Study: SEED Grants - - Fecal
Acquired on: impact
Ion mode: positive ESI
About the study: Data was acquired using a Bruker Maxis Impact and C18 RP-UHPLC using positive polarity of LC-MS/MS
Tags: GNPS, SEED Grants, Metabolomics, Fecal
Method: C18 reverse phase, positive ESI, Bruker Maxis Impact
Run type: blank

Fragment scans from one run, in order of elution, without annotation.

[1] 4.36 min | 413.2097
strong (>30%): 413.211
medium (5-30%): 411.196 411.161 351.136 149.094 291.113 411.232 411.261 131.084 410.258 209.115 217.140 410.220 125.095

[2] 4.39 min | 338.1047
strong (>30%): 336.183 291.109 273.098 335.180
medium (5-30%): 255.087 338.103 167.068 274.102 217.074 105.032 237.076 135.081 123.081 131.084

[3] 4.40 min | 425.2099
strong (>30%): 425.211 423.230 423.199
medium (5-30%): 422.256 422.221 351.212 209.076 245.069 263.077
weak (<5%): 265.102 231.053 301.092 249.064 405.218

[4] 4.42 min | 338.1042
strong (>30%): 336.182 335.179 338.105
medium (5-30%): 287.115 125.059 107.085 105.034 247.083 125.094 130.999 135.080 93.069 269.107 231.090

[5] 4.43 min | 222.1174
strong (>30%): 149.011 131.001 213.078 217.071 167.022
medium (5-30%): 98.973 199.064 93.070 112.989 137.026 195.068 171.031 189.041 155.035

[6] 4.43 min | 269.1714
strong (>30%): 267.154 81.069 93.070 159.115
medium (5-30%): 133.100 149.132 107.084 131.084 79.053 97.064 95.085 105.068 91.054 249.143

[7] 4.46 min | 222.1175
strong (>30%): 149.011 130.999 213.078 167.022 217.072 112.990
medium (5-30%): 195.066 98.975 155.036 203.057 185.045 81.071 175.026 171.031

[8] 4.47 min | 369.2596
strong (>30%): 367.206
medium (5-30%): 277.215 151.110 287.114 109.101 147.114 81.070 105.069 95.085 229.140 107.083 119.084 269.102 349.194

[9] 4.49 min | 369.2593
strong (>30%): 367.205
medium (5-30%): 229.140 277.214 109.100
weak (<5%): 107.085 133.099 349.163 165.125 95.085 81.069 93.069 349.193 197.010 147.115

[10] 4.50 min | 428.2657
strong (>30%): 428.266 425.211 426.215
medium (5-30%): 426.249 261.104 247.082 229.074 245.068 227.129 369.188 209.116 403.195 107.084 105.035

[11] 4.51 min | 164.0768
strong (>30%): 105.034
medium (5-30%): 95.049 77.039 106.038
weak (<5%): 84.960 91.055 96.051 79.054 78.043

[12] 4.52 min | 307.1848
strong (>30%): 307.185
medium (5-30%): 229.028 105.032 215.020 305.168 290.210 147.116 133.098 95.085 245.066 149.096 211.017 105.069 123.079

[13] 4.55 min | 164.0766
strong (>30%): 105.033
medium (5-30%): 95.049 77.038 106.037
weak (<5%): 96.050 91.053

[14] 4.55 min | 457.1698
strong (>30%): 457.171 249.060 263.076 245.067 454.209 231.051 301.094 455.217 287.076
medium (5-30%): 227.056 319.102 305.088 261.106 454.278

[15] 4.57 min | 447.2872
strong (>30%): 447.288
medium (5-30%): 227.126
weak (<5%): 335.179 445.218 125.094 123.079 445.268 245.136 215.020 261.106 413.210 197.011 189.110 433.252

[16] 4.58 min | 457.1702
strong (>30%): 457.170 454.208 263.078 245.067 231.052 249.061 301.093 287.077 455.213
medium (5-30%): 319.103 227.056 213.040 305.086 283.081

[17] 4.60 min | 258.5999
strong (>30%): 215.020 105.033 197.010 178.999
medium (5-30%): 163.074 160.989 216.023 106.035 233.030 198.012 189.044 180.002 131.002 95.048

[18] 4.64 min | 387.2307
strong (>30%): 245.066 263.076 125.095 301.091 97.099 369.192 351.180
medium (5-30%): 107.084 227.057 189.109 287.112 171.100 195.135 269.104

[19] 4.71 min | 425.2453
strong (>30%): 425.245 423.231
medium (5-30%): 369.189 422.252 422.221
weak (<5%): 263.076 387.201 247.083 125.093 245.065 285.097 181.081 351.183 325.160

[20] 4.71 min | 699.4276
strong (>30%): 369.190 387.201
medium (5-30%): 353.225 370.193 367.203 388.204 699.428 385.184 351.181 371.196 247.082
weak (<5%): 351.209 354.230 229.072

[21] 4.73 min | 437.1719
strong (>30%): 435.158
medium (5-30%): 435.264 435.232 377.152 235.130 437.171 175.110
weak (<5%): 317.132 417.257 378.159 434.253 434.225 293.131 291.190

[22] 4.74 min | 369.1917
strong (>30%): 367.203 369.187 247.084 263.079 245.066
medium (5-30%): 163.111 251.121 151.109 165.089 351.176 109.101 119.084 125.058 125.096

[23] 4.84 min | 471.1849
strong (>30%): 471.184 263.077 245.066 301.092 319.103
medium (5-30%): 227.056 283.081 302.095 264.080 227.125 246.069 107.048 245.135 357.133

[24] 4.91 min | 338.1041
strong (>30%): 336.185 338.107 247.080 285.098 335.181 318.240 269.102
medium (5-30%): 229.071 107.047 267.085 227.055 263.076 245.070 312.924

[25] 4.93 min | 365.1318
strong (>30%): 363.210 285.098 365.132 247.083
medium (5-30%): 229.071 267.086 125.096 263.076 245.065 217.073 349.193 147.115 119.083 121.100

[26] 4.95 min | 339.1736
strong (>30%): 337.100 339.174 337.193 285.096 247.080
medium (5-30%): 105.033 163.074 245.064 217.072 267.087 287.112 229.074 337.231 149.097

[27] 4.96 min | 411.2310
strong (>30%): 411.231 409.251 285.098 247.081 229.072
medium (5-30%): 267.087 408.241 387.198 369.190 249.072 283.152 351.179 303.105 297.129

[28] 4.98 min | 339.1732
strong (>30%): 337.102 339.175 337.194
medium (5-30%): 247.081 285.097 149.058 229.072 337.163 105.032 245.065 105.069 121.099 123.079 263.077

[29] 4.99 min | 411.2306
strong (>30%): 409.250 411.232 285.096 409.219 247.081 229.073
medium (5-30%): 408.236 387.201 267.087 369.189 367.175 303.107 211.060 245.068

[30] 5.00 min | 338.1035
strong (>30%): 338.103 247.084 336.180 105.033 229.071 335.178 271.118 273.095 289.130 135.078 119.085 93.067 123.078 149.058

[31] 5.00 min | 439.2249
strong (>30%): 439.225 437.245
medium (5-30%): 436.269 437.208 249.142
weak (<5%): 263.079 125.097 145.100 126.052 247.081 93.069 387.204 163.071 153.091

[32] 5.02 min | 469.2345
strong (>30%): 469.234 467.221
medium (5-30%): 466.244 225.107 281.131 466.280 267.114 259.149 211.089 125.095 263.077 351.179 171.100
weak (<5%): 437.204

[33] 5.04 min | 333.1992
strong (>30%): 333.200 149.057
medium (5-30%): 331.183 211.073 105.032 193.116 95.083 150.060 247.084 133.099 81.069 229.073 107.084 259.082

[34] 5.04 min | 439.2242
strong (>30%): 439.226 436.268 437.250 437.211
medium (5-30%): 249.142 367.177 163.112 263.081 133.100 121.099
weak (<5%): 119.085 151.106 245.065 259.083

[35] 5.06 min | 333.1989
strong (>30%): 333.198 149.058 105.033
medium (5-30%): 121.027 165.052 331.184 150.061 95.085 81.070 247.080 261.102 193.115 119.085 331.145

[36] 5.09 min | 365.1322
strong (>30%): 363.210 365.131 363.175 275.198 149.094
medium (5-30%): 245.064 247.080 125.094 163.109 319.139 105.032 107.048 349.169 137.095

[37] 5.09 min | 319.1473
strong (>30%): 319.148 267.087 107.047
medium (5-30%): 249.077 197.114 149.058 121.028 178.065 317.169 81.069 284.159 215.055 181.015 245.071

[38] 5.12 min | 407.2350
strong (>30%): 407.235 405.219
weak (<5%): 243.056 245.066 259.081 387.201 247.082 181.037 105.032 263.077 277.093 389.218 163.022 125.093

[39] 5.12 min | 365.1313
strong (>30%): 363.209 365.131 149.094 363.177 247.080
medium (5-30%): 107.047 275.196 107.085 163.110 245.067 109.098 119.082 125.094 133.098

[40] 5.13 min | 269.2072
strong (>30%): 267.152
medium (5-30%): 91.053 215.019 249.143 133.099 107.084 109.102 95.085 119.083 267.089 93.069 79.053 105.068 178.999

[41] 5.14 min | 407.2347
strong (>30%): 407.235 405.219
weak (<5%): 349.163 125.094 263.076 245.066 149.094 247.083 333.197 369.190 149.057 111.080 235.088 261.099

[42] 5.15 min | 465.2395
strong (>30%): 465.240 463.259 463.225
medium (5-30%): 149.058 290.207 462.254 349.161 249.107 367.174 233.072
weak (<5%): 245.070 263.073 446.316 291.210

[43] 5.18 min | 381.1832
strong (>30%): 381.183 379.204 245.065 263.076 379.238
medium (5-30%): 149.058 105.031 217.072 209.114 379.168 227.057 133.100 149.094 121.100

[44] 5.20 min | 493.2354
strong (>30%): 493.234 249.106 491.255
medium (5-30%): 491.290 305.130 490.272 250.110 245.131 267.117
weak (<5%): 167.068 189.109 125.093 227.127 211.091

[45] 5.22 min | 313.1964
strong (>30%): 149.057 105.032
medium (5-30%): 107.084 245.066 81.069 95.084 125.095 150.059 149.022 97.100 137.094 119.084 105.069 91.053

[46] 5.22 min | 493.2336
strong (>30%): 493.235 249.105 491.258 491.288
medium (5-30%): 305.133 490.277 245.134 250.109 167.068 263.077
weak (<5%): 267.118 490.339 125.094 245.065

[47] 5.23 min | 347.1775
strong (>30%): 347.180 165.051 149.059
medium (5-30%): 105.032 245.066 125.095 345.196 345.160 121.026 345.128 263.076 243.050 135.078 171.099

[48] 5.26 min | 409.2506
strong (>30%): 409.251 407.235 387.164 263.077 245.066
medium (5-30%): 227.057 369.154 247.081 388.166
weak (<5%): 406.223 365.162 264.080 135.115 151.111

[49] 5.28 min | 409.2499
strong (>30%): 409.250 407.234 263.076
medium (5-30%): 245.066 387.163 227.057 389.223
weak (<5%): 149.095 301.097 109.101 381.151 123.079 365.162 81.070

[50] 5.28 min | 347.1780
strong (>30%): 347.178 345.198
medium (5-30%): 245.065 345.166 263.079 107.082 125.095 257.064 81.068 133.099 149.054 95.085 247.082 153.089

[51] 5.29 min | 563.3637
strong (>30%): 563.363
medium (5-30%): 561.331
weak (<5%): 560.319 227.123 447.268 505.306 445.247 125.094 189.108 261.106 245.136 337.195 323.179 421.252

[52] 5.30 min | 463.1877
strong (>30%): 463.187
medium (5-30%): 347.106 461.244 461.276
weak (<5%): 233.075 348.107 261.104 125.095 460.233 249.104 149.093 263.077 189.111 93.069

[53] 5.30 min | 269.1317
strong (>30%): 267.153 249.143
medium (5-30%): 105.069 107.083 81.070 93.069 171.027 95.084 197.046 121.099 203.057 245.067 201.042 231.085

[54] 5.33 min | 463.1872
strong (>30%): 463.188
medium (5-30%): 347.105 461.244 461.275
weak (<5%): 348.109 233.075 243.079 227.124 255.156 135.115 460.331 273.165 217.142 125.094

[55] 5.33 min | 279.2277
strong (>30%): 277.174
medium (5-30%): 95.085 81.069 93.069 79.054 109.100 135.115 121.100 107.084 131.083 133.100 135.077 119.084 149.131

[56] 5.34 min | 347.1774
strong (>30%): 347.179 345.161
medium (5-30%): 247.082 345.199 245.067 123.077 95.086 209.075 229.070 263.077 261.093 345.126 227.059 231.093

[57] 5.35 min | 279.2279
strong (>30%): 277.172
medium (5-30%): 81.070 95.084 93.068 107.085 105.068 121.099 91.053 79.053 67.053 109.099 133.101 227.055 119.083

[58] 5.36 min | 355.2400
strong (>30%): 355.240 353.224
medium (5-30%): 245.065 229.073 335.183 263.082 247.080 109.062 125.094 95.085 81.069 93.068 149.092 109.101

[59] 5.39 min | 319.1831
strong (>30%): 319.183
medium (5-30%): 247.081 317.167 245.066 105.033 119.084 261.097 133.101 243.087 263.078 301.087 107.086 217.072 273.098

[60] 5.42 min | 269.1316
strong (>30%): 267.152
medium (5-30%): 249.141 81.068 95.085 267.116 79.054 245.067 131.082 147.117 171.028 269.133 119.086 107.083 91.056

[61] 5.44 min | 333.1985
strong (>30%): 333.199 149.057 95.084 331.181 81.069
medium (5-30%): 93.069 109.099 105.033 121.099 133.099 107.083 135.115 245.066 247.082

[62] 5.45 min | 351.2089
strong (>30%): 351.209
medium (5-30%): 349.193 335.185 93.069 133.098 95.085 109.099 147.114 291.190 247.085 119.085 245.066
weak (<5%): 107.083 105.068

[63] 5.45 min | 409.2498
strong (>30%): 409.250
medium (5-30%): 407.234
weak (<5%): 269.132 367.176 385.185 283.148 353.194 371.206 109.100 109.063 121.099 349.165 249.142 406.231

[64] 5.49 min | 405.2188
strong (>30%): 405.218
medium (5-30%): 403.239 229.141 403.205 109.099 247.083 269.131 155.103 125.094 229.070 81.070 149.130
weak (<5%): 95.084 139.075

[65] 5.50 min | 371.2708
strong (>30%): 371.271
medium (5-30%): 229.139 109.099 353.194 247.081 245.067 369.255 277.210 263.077
weak (<5%): 107.083 335.183 135.114 229.072 95.084

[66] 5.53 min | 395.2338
strong (>30%): 395.236 263.076 245.066 393.218 393.254 227.055
medium (5-30%): 353.194 335.185 351.179 371.205 369.187 247.083 246.068 133.102

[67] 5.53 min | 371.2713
strong (>30%): 371.270
medium (5-30%): 369.254 245.065 109.100 263.075 227.056 353.193
weak (<5%): 147.042 369.195 93.069 107.084 149.056 247.082 135.114

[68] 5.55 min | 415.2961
strong (>30%): 415.297
medium (5-30%): 413.280
weak (<5%): 371.206 263.076 245.065 353.195 335.184 389.218 413.183 412.268 247.084 245.103 119.083 125.094

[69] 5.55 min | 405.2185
strong (>30%): 405.217
medium (5-30%): 403.239 403.170 403.203 247.080 109.101
weak (<5%): 402.250 139.073 229.143 133.101 125.093 367.173 385.186 215.056

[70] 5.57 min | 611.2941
strong (>30%): 611.294
medium (5-30%): 423.192 437.207 609.316 211.090 424.196
weak (<5%): 227.124 197.075 438.211 213.107 189.108 125.094 608.361 608.346

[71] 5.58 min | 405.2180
strong (>30%): 405.218
medium (5-30%): 403.237 403.167 403.197 247.084
weak (<5%): 163.072 263.077 109.098 155.103 245.065 105.031 107.085 135.078 105.068

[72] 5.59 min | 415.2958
strong (>30%): 415.296
medium (5-30%): 413.280
weak (<5%): 353.197 413.190 335.187 371.206 233.070 229.069 247.083 109.099 227.127 125.092 217.071 107.084

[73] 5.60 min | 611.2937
strong (>30%): 611.294
medium (5-30%): 423.192 437.207 211.090 609.316 424.197
weak (<5%): 227.124 438.210 197.076 213.107 608.336 125.096 189.109 401.208

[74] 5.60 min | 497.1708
strong (>30%): 497.170
medium (5-30%): 233.074 381.088
weak (<5%): 495.280 382.091 234.078 305.096 157.081 89.059 494.274 133.085 494.305 263.076 261.102

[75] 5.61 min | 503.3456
strong (>30%): 503.346
medium (5-30%): 501.329 501.273
weak (<5%): 399.147 417.157 500.182 317.165 263.075 435.163 109.099 247.081 245.067 345.199 125.095

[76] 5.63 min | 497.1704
strong (>30%): 497.171 233.075 381.088
medium (5-30%): 382.091
weak (<5%): 234.078 495.284 277.064 305.095 157.081 494.305 494.266 383.091 129.051 235.079

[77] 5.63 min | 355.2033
strong (>30%): 355.203
medium (5-30%): 353.216 191.064 149.057 209.076 245.065 105.032 335.182 163.108 227.056 107.083 81.069
weak (<5%): 149.093 247.079

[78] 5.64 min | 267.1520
strong (>30%): 267.152
medium (5-30%): 249.140 265.135 189.041 131.083 171.033 215.020 245.064 95.085 217.072 79.053 229.074 121.097 149.096

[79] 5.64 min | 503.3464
strong (>30%): 503.347
medium (5-30%): 501.328 501.276
weak (<5%): 399.145 417.155 500.178 435.167 345.198 301.094 381.140 125.094 400.149 121.100 123.078

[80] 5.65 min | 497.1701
strong (>30%): 497.170
medium (5-30%): 233.074 381.088 277.063 382.091
weak (<5%): 129.050 234.077 495.283 375.135 278.066 305.094 494.306 383.091 157.080

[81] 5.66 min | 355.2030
strong (>30%): 355.204
medium (5-30%): 353.194 209.074 191.067 149.056 147.043 105.032 217.069 245.062
weak (<5%): 229.067 107.083 259.120 149.095 125.094

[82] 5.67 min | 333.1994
strong (>30%): 149.057 333.199
medium (5-30%): 247.082 125.094 97.099 331.183 173.114 105.032 171.098 229.072 109.099 261.097 81.070 217.071

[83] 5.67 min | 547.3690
strong (>30%): 547.371
medium (5-30%): 545.345
weak (<5%): 337.099 544.328 544.287 245.138 227.121 233.075 431.268 189.111 277.172 95.085 305.131 301.092

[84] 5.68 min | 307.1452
strong (>30%): 245.065 263.076 227.056
medium (5-30%): 291.192 189.040 209.046 217.071 83.084 247.081 171.029 246.068 235.082 107.084 285.099

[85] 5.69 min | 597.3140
strong (>30%): 597.316 595.334
medium (5-30%): 409.212 437.209 227.123 594.321
weak (<5%): 410.217 211.091 369.187 125.095 438.210 351.182 189.109 594.407

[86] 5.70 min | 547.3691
strong (>30%): 547.369
medium (5-30%): 545.349
weak (<5%): 544.320 337.099 431.274 227.124 125.094 335.214 261.106 173.129 233.073 249.145 245.133 155.105

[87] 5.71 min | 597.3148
strong (>30%): 597.315 595.335
medium (5-30%): 409.214 437.207 211.091
weak (<5%): 594.325 227.123 410.216 371.204 125.094 369.190 387.230 189.110 171.099

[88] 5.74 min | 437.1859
strong (>30%): 437.186
medium (5-30%): 435.264
weak (<5%): 371.202 303.113 434.253 245.066 353.194 369.189 351.175 427.259 227.060 417.250 119.082 434.220

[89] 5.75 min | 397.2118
strong (>30%): 397.212 371.205
medium (5-30%): 395.233 353.194 369.189 395.105 245.065 395.139 329.157 247.081 263.079 351.176 95.085 119.084

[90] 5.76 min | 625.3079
strong (>30%): 622.018 625.308
medium (5-30%): 437.207 623.021 539.996 211.090 438.209 227.124
weak (<5%): 477.980 558.006 475.985 393.964 623.323 455.980

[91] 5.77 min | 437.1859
strong (>30%): 437.185
medium (5-30%): 435.263
weak (<5%): 369.190 371.203 365.159 434.251 245.065 303.114 353.192 351.176 383.164 389.221 109.100 247.082
